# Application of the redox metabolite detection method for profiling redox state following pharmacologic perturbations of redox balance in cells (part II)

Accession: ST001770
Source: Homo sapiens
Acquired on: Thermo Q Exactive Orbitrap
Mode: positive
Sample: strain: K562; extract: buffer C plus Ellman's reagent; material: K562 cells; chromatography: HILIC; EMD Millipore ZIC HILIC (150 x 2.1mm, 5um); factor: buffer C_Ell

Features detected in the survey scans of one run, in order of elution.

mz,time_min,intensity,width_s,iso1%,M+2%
688.644,19.79,6.6e4,26,-,-
738.591,19.79,6.1e4,33,-,-
94.932,19.79,6.1e4,13,-,-
540.742,19.79,5.8e4,17,-,-
634.631,19.79,5.4e4,9,-,-
556.651,19.79,5.1e4,24,-,-
728.522,19.79,4.9e4,9,-,-
176.869,19.82,2.6e5,11,-,-
232.040,19.82,1.7e5,41,-,-
654.609,19.82,1.4e5,22,-,-
179.876,19.82,1.2e5,22,-,-
250.843,19.82,1.1e5,44,-,-
176.887,19.82,9.3e4,17,-,-
515.699,19.82,8.5e4,22,-,-
533.678,19.82,7.8e4,22,-,-
690.565,19.82,7.3e4,22,-,-
646.654,19.82,7.0e4,17,-,-
692.563,19.82,6.0e4,22,-,-
234.865,19.82,6.0e4,11,-,-
718.609,19.82,5.7e4,24,-,-
777.611,19.82,5.6e4,13,-,-
645.655,19.82,5.5e4,15,-,-
788.600,19.82,4.8e4,26,-,-
746.610,19.86,6.5e4,20,65,-
796.587,19.86,5.0e4,11,-,-
695.632,19.86,5.0e4,17,-,-
252.048,19.89,1.8e5,37,-,-
222.108,19.89,6.6e4,26,-,-
545.667,19.93,6.6e4,26,-,-
250.188,19.93,5.1e4,42,-,-
288.006,19.93,5.0e4,13,-,-
780.609,19.93,4.8e4,28,-,-
558.663,20.11,9.7e4,20,-,-
476.717,20.11,6.5e4,26,-,-
520.707,20.15,6.2e4,20,-,-
146.159,20.15,5.1e4,18,-,-
658.615,20.15,5.0e4,13,-,-
338.805,20.19,2.3e5,20,-,-
382.795,20.19,9.7e4,20,-,-
542.690,20.19,6.2e4,15,-,-
460.744,20.19,6.1e4,13,-,-
340.804,20.19,6.0e4,18,-,-
544.752,20.19,5.6e4,18,-,-
582.707,20.19,5.2e4,18,-,-
282.839,20.22,4.1e5,24,-,-
482.751,20.22,5.6e4,20,-,-
294.857,20.22,4.9e4,15,-,-
284.837,20.26,9.2e4,22,-,-
404.777,20.26,9.0e4,18,-,-
238.891,20.26,7.9e4,26,-,-
366.821,20.26,6.3e4,15,-,-
320.836,20.26,6.0e4,20,-,-
274.825,20.26,6.0e4,15,-,-
200.894,20.30,2.0e5,24,-,-
322.831,20.30,1.8e5,22,-,-
316.814,20.30,7.9e4,20,-,-
526.715,20.30,6.1e4,13,-,-
212.911,20.30,5.4e4,24,-,-
146.925,20.33,8.3e4,35,-,-
218.859,20.33,5.6e4,26,-,-
304.862,20.33,5.3e4,22,-,-
266.865,20.37,2.7e5,24,-,-
234.869,20.37,9.6e4,22,-,-
156.945,20.37,8.9e4,42,-,-
196.878,20.37,7.9e4,26,-,-
388.803,20.37,7.8e4,20,-,-
300.841,20.37,7.2e4,26,-,-
340.833,20.37,4.9e4,24,-,-
306.857,20.40,1.4e5,24,-,-
372.829,20.40,5.7e4,18,-,-
709.789,20.44,5.1e4,35,-,-
222.917,20.51,6.3e4,35,-,-
